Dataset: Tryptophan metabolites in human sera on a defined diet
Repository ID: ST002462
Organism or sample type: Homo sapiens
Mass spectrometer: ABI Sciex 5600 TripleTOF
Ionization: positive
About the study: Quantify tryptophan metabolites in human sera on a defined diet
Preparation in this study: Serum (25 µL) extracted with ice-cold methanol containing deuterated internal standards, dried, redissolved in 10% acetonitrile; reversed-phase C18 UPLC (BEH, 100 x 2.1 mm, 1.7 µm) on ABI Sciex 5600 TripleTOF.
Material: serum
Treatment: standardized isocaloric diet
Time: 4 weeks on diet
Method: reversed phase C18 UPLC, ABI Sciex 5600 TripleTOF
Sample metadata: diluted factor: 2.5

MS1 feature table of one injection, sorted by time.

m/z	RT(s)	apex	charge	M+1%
138.992	430	2.1e2	-	-
116.983	430	2.0e2	-	-
148.950	430	1.5e2	-	-
142.101	430	1.4e2	-	-
208.122	430	1.4e2	-	-
182.099	430	1.3e2	-	-
128.083	430	1.3e2	-	-
234.116	430	1.3e2	-	-
125.977	430	1.3e2	-	-
275.921	430	1.2e2	-	-
140.002	430	1.1e2	-	-
138.068	430	1.1e2	-	-
184.904	430	1.1e2	-	-
202.132	430	1.0e2	-	-
225.138	430	1.0e2	-	-
201.031	430	8.3e1	-	-
205.145	430	4.8e1	-	-
199.116	432	3.1e2	-	-
55.937	432	2.8e2	-	-
209.105	432	7.9e1	-	-
186.005	432	5.6e1	-	-
79.004	432	5.3e1	-	-
98.969	435	6.6e2	-	-
149.038	435	5.3e2	-	-
128.963	435	5.2e2	-	-
134.073	435	4.7e2	-	-
236.965	435	4.7e2	-	-
141.972	435	4.2e2	-	-
193.141	435	3.8e2	-	-
193.104	435	3.5e2	-	-
211.156	435	3.4e2	-	-
265.130	435	3.3e2	-	-
146.073	435	3.2e2	-	-
383.341	435	2.6e2	-	-
234.008	435	2.4e2	-	-
217.885	435	2.2e2	-	-
221.178	435	2.1e2	-	-
235.196	435	2.0e2	-	-
150.143	435	1.9e2	-	-
271.294	435	1.8e2	-	-
86.103	435	1.7e2	-	-
261.161	435	1.7e2	-	-
154.981	435	1.6e2	-	-
371.147	435	1.6e2	-	-
138.000	435	1.4e2	-	-
279.192	435	1.3e2	-	-
295.186	435	1.3e2	-	-
237.138	435	1.2e2	-	-
274.205	435	1.2e2	-	-
270.308	435	1.2e2	-	-
113.044	435	1.2e2	-	-
98.068	435	1.2e2	-	-
113.070	435	1.1e2	-	-
116.081	435	8.7e1	-	-
162.015	435	7.5e1	-	-
129.984	435	6.7e1	-	-
133.041	435	5.1e1	-	-
120.091	437	5.6e1	-	-
253.173	442	6.3e2	-	-
272.190	442	3.4e2	-	-
112.085	442	6.9e1	-	-
224.092	442	5.0e1	-	-
269.170	444	3.9e2	-	-
191.958	444	1.8e2	-	-
175.995	444	1.7e2	-	-
181.141	444	1.4e2	-	-
270.311	444	1.3e2	-	-
235.124	444	1.3e2	-	-
201.096	444	9.6e1	-	-
218.953	444	9.0e1	-	-
109.111	446	8.0e2	-	-
155.122	446	6.3e2	-	-
111.090	446	6.0e2	-	-
95.093	446	3.5e2	-	-
81.076	446	3.4e2	-	-
243.057	446	3.2e2	-	-
139.089	446	3.2e2	-	-
351.197	446	2.8e2	-	-
91.061	446	2.5e2	-	-
137.109	446	2.5e2	-	-
129.103	446	1.4e2	-	-
165.080	446	1.3e2	-	-
191.127	446	7.7e1	-	-
85.035	446	7.5e1	-	-
149.075	446	5.2e1	-	-
139.126	449	7.7e2	-	-
301.180	449	3.7e2	-	-
151.126	449	3.5e2	-	-
108.090	449	3.4e2	-	-
123.128	449	3.0e2	-	-
253.209	449	2.9e2	-	-
90.515	449	2.8e2	-	-
126.067	449	2.7e2	-	-
125.997	449	2.5e2	-	-
103.965	449	2.5e2	-	-
147.127	449	2.4e2	-	-
144.116	449	2.4e2	-	-
171.168	449	2.4e2	-	-
127.050	449	2.3e2	-	-
172.150	449	2.1e2	-	-
104.018	449	2.0e2	-	-
121.112	449	1.9e2	-	-
118.947	449	1.7e2	-	-
144.080	449	1.7e2	-	-
368.286	449	1.5e2	-	-
133.113	449	1.4e2	-	-
115.950	449	1.3e2	-	-
136.125	449	1.3e2	-	-
121.040	449	1.1e2	-	-
261.177	449	9.7e1	-	-
137.076	449	9.4e1	-	-
97.072	449	8.9e1	-	-
81.942	449	7.3e1	-	-
289.092	451	6.5e2	-	-
83.055	451	5.1e2	-	-
237.135	451	3.0e2	-	-
179.125	451	2.4e2	-	-
110.019	453	1.3e2	-	-
303.919	453	1.1e2	-	-
160.980	453	8.1e1	-	-
169.139	455	7.0e2	-	-
301.153	455	5.9e2	-	-
435.311	455	4.4e2	-	-
413.322	455	3.0e2	-	-
293.174	455	2.2e2	-	-
158.134	455	1.8e2	-	-
242.165	455	1.5e2	-	-
331.213	455	8.5e1	-	-
226.168	458	1.4e2	-	-
300.180	460	7.9e2	-	-
95.093	460	6.8e2	-	-
141.105	460	5.5e2	-	-
81.076	460	3.2e2	-	-
55.012	460	2.8e2	-	-
361.264	462	5.9e2	1	22
335.167	462	4.6e2	1	27
156.982	462	4.4e2	-	-
257.166	462	4.3e2	-	-
220.205	462	3.5e2	-	-
241.170	462	3.5e2	-	-
301.185	462	3.3e2	-	-
138.991	462	2.9e2	-	-
187.080	462	2.9e2	-	-
370.401	462	2.5e2	-	-
129.080	462	2.2e2	-	-
213.136	462	2.2e2	-	-
145.968	462	2.1e2	-	-
225.982	462	1.7e2	-	-
91.512	462	1.2e2	-	-
135.958	462	1.0e2	-	-
171.015	462	1.0e2	-	-
309.167	462	8.7e1	-	-
158.171	462	5.6e1	-	-
53.016	465	3.3e2	-	-
183.097	465	2.7e2	-	-
205.082	465	2.1e2	-	-
84.003	465	1.6e2	-	-
114.981	467	3.6e2	-	-
224.096	467	1.4e2	-	-
239.153	469	3.8e2	-	-
371.363	469	1.8e2	-	-
339.279	469	1.7e2	-	-
465.504	469	1.6e2	-	-
199.154	469	1.5e2	-	-
209.103	469	1.0e2	-	-
258.918	469	1.0e2	-	-
155.018	469	9.1e1	-	-
223.931	469	8.4e1	-	-
93.078	472	3.6e2	-	-
102.020	472	1.9e2	-	-
143.048	472	1.7e2	-	-
167.086	472	1.6e2	-	-
101.949	472	1.6e2	-	-
86.067	472	1.1e2	-	-
139.124	474	6.7e2	-	-
391.332	474	4.6e2	1	29
479.342	474	2.5e2	-	-
351.347	474	1.4e2	-	-
367.345	474	1.2e2	-	-
120.092	474	1.1e2	-	-
239.265	474	1.1e2	-	-
372.148	474	9.5e1	-	-
393.345	474	9.5e1	-	-
302.181	474	8.8e1	-	-
235.158	474	8.0e1	-	-
312.254	476	7.4e2	-	-
225.281	476	8.0e1	-	-
305.194	478	1.2e2	-	-
158.099	478	8.0e1	-	-
81.943	478	5.0e1	-	-
223.119	481	1.3e2	-	-
196.933	481	6.5e1	-	-
172.116	481	5.4e1	-	-
109.110	485	7.8e2	-	-
155.122	485	4.9e2	-	-
405.296	485	4.6e2	-	-
285.202	485	1.1e2	-	-
103.964	485	7.9e1	-	-
135.958	485	7.9e1	-	-
224.092	485	7.7e1	-	-
86.103	485	7.3e1	-	-
184.904	485	7.2e1	-	-
177.072	485	6.4e1	-	-
83.946	485	5.0e1	-	-
302.269	488	4.9e2	-	-
97.970	488	4.4e2	-	-
151.090	488	2.8e2	-	-
413.317	488	2.3e2	-	-
301.180	488	2.2e2	-	-
406.301	488	2.2e2	-	-
209.140	488	2.1e2	-	-
135.093	488	2.0e2	-	-
161.027	488	2.0e2	-	-
153.106	488	1.8e2	-	-
131.963	488	1.8e2	-	-
150.143	488	1.7e2	-	-
171.165	488	1.7e2	-	-
181.951	488	1.6e2	-	-
111.054	488	1.5e2	-	-
107.094	488	1.4e2	-	-
115.098	488	1.3e2	-	-
241.133	488	1.3e2	-	-
223.158	488	1.2e2	-	-
140.001	488	1.2e2	-	-
113.045	488	1.1e2	-	-
138.990	488	9.6e1	-	-
245.107	488	9.5e1	-	-
166.103	488	9.2e1	-	-
201.980	488	8.7e1	-	-
90.954	488	8.0e1	-	-
143.949	488	6.1e1	-	-
200.120	488	5.8e1	-	-
153.142	490	6.6e2	-	-
227.153	490	6.5e2	-	-
135.130	490	5.4e2	-	-
139.088	490	4.7e2	-	-
126.975	490	4.2e2	-	-
245.165	490	3.0e2	-	-
271.185	490	3.0e2	-	-
163.128	490	2.5e2	-	-
123.066	490	1.7e2	-	-
84.003	490	1.7e2	-	-
261.159	490	1.6e2	-	-
70.996	490	1.2e2	-	-
298.084	490	1.2e2	-	-
157.099	490	1.1e2	-	-
61.011	490	1.1e2	-	-
128.080	490	9.5e1	-	-
111.090	490	9.2e1	-	-
158.018	490	7.2e1	-	-
68.998	490	6.7e1	-	-
59.052	490	6.3e1	-	-
297.167	490	6.1e1	-	-
134.084	490	5.9e1	-	-
217.883	490	4.9e1	-	-
84.952	490	4.8e1	-	-
136.074	492	6.1e2	-	-
181.141	492	3.2e2	-	-
253.171	492	3.1e2	-	-
235.194	492	3.0e2	-	-
117.969	492	3.0e2	-	-
200.189	492	1.9e2	-	-
169.104	492	1.6e2	-	-
239.265	492	1.3e2	-	-
116.977	492	1.2e2	-	-
177.108	495	4.1e2	-	-
69.998	495	2.6e2	-	-
188.080	495	1.1e2	-	-
183.157	495	9.8e1	-	-
79.060	495	8.9e1	-	-
85.000	495	8.4e1	-	-
96.052	495	7.8e1	-	-
79.004	495	4.9e1	-	-
449.326	497	7.4e2	-	-
122.108	497	6.6e2	-	-
208.965	497	6.5e2	-	-
236.196	497	6.5e2	-	-
369.396	497	6.2e2	-	-
237.137	497	5.7e2	-	-
281.170	497	5.6e2	-	-
197.137	497	5.1e2	-	-
279.192	497	4.7e2	-	-
131.979	497	4.5e2	-	-
190.954	497	4.5e2	-	-
303.919	497	4.4e2	-	-
153.105	497	4.3e2	-	-
130.062	497	4.3e2	-	-
213.133	497	4.1e2	-	-
100.965	497	4.1e2	-	-
127.051	497	3.8e2	-	-
163.090	497	3.8e2	-	-
143.973	497	3.6e2	-	-
239.116	497	3.5e2	-	-
155.095	497	3.3e2	-	-
108.090	497	3.2e2	-	-
137.110	497	3.1e2	-	-
93.077	497	3.1e2	-	-
241.280	497	3.0e2	-	-
144.116	497	3.0e2	-	-
175.995	497	3.0e2	-	-
91.062	497	2.9e2	-	-
171.096	497	2.9e2	-	-
279.126	497	2.8e2	-	-
98.992	497	2.5e2	-	-
181.105	497	2.4e2	-	-
165.108	497	2.3e2	-	-
172.151	497	2.2e2	-	-
99.053	497	2.1e2	-	-
279.153	497	1.9e2	-	-
170.114	497	1.8e2	-	-
257.165	497	1.8e2	-	-
73.949	497	1.6e2	-	-
243.911	497	1.3e2	-	-
85.947	497	1.3e2	-	-
235.124	497	1.3e2	-	-
97.961	497	1.2e2	-	-
102.963	497	1.1e2	-	-
83.055	497	5.1e1	-	-
419.276	499	1.8e2	-	-
221.140	499	1.3e2	-	-
207.123	499	1.2e2	-	-
154.982	499	1.2e2	-	-
81.076	499	1.1e2	-	-
133.942	499	9.7e1	-	-
157.138	501	4.3e2	-	-
121.111	501	2.7e2	-	-
219.122	501	1.1e2	-	-
74.942	501	6.2e1	-	-
224.186	504	3.9e2	-	-
325.287	506	4.9e2	-	-
249.139	506	2.3e2	-	-
444.370	506	1.5e2	-	-
263.156	506	1.4e2	-	-
256.219	506	9.9e1	-	-
309.263	508	1.7e2	-	-
251.154	511	6.0e2	-	-
203.072	511	2.7e2	-	-
111.091	511	1.7e2	-	-
226.112	511	1.4e2	-	-
137.074	511	1.0e2	-	-
116.984	511	8.8e1	-	-
127.087	511	8.5e1	-	-
223.193	511	7.6e1	-	-
206.106	511	5.9e1	-	-
214.205	511	5.8e1	-	-
493.362	513	1.6e2	-	-
267.152	513	1.3e2	-	-
175.129	513	7.7e1	-	-
277.172	515	1.0e2	-	-
258.128	515	9.7e1	-	-
224.096	515	8.3e1	-	-
113.042	515	6.3e1	-	-
215.083	520	7.1e2	-	-
355.302	520	5.9e2	-	-
233.011	520	5.0e2	-	-
143.120	520	5.0e2	-	-
107.094	520	4.8e2	-	-
193.143	520	4.8e2	-	-
135.093	520	4.7e2	-	-
83.091	520	2.6e2	-	-
259.974	520	2.2e2	-	-
287.142	520	1.9e2	-	-
383.343	520	1.6e2	-	-
325.202	520	1.1e2	-	-
392.338	520	1.1e2	-	-
355.154	520	9.8e1	-	-
239.261	520	6.2e1	-	-
339.221	520	4.9e1	-	-
195.158	522	6.6e2	-	-
208.004	522	2.5e2	-	-
200.094	522	1.9e2	-	-
274.126	522	1.2e2	-	-
224.156	522	1.2e2	-	-
225.284	522	7.6e1	-	-
273.200	524	7.8e2	-	-
183.157	524	7.2e2	-	-
155.121	524	5.4e2	-	-
251.190	524	2.4e2	-	-
281.168	524	8.0e1	-	-
267.156	524	7.7e1	-	-
139.125	527	7.9e2	-	-
375.280	527	3.6e2	-	-
121.112	527	3.5e2	-	-
181.102	527	3.3e2	-	-
165.144	527	3.2e2	-	-
286.142	527	3.2e2	-	-
315.271	527	3.1e2	-	-
359.148	527	2.8e2	-	-
236.193	527	2.7e2	-	-
371.149	527	2.6e2	-	-
283.187	527	2.6e2	-	-
293.170	527	2.2e2	-	-
305.197	527	2.2e2	-	-
103.963	527	2.2e2	-	-
125.975	527	2.0e2	-	-
141.104	527	1.9e2	-	-
155.017	527	1.7e2	-	-
281.086	527	1.7e2	-	-
99.052	527	1.5e2	-	-
93.077	527	1.4e2	-	-
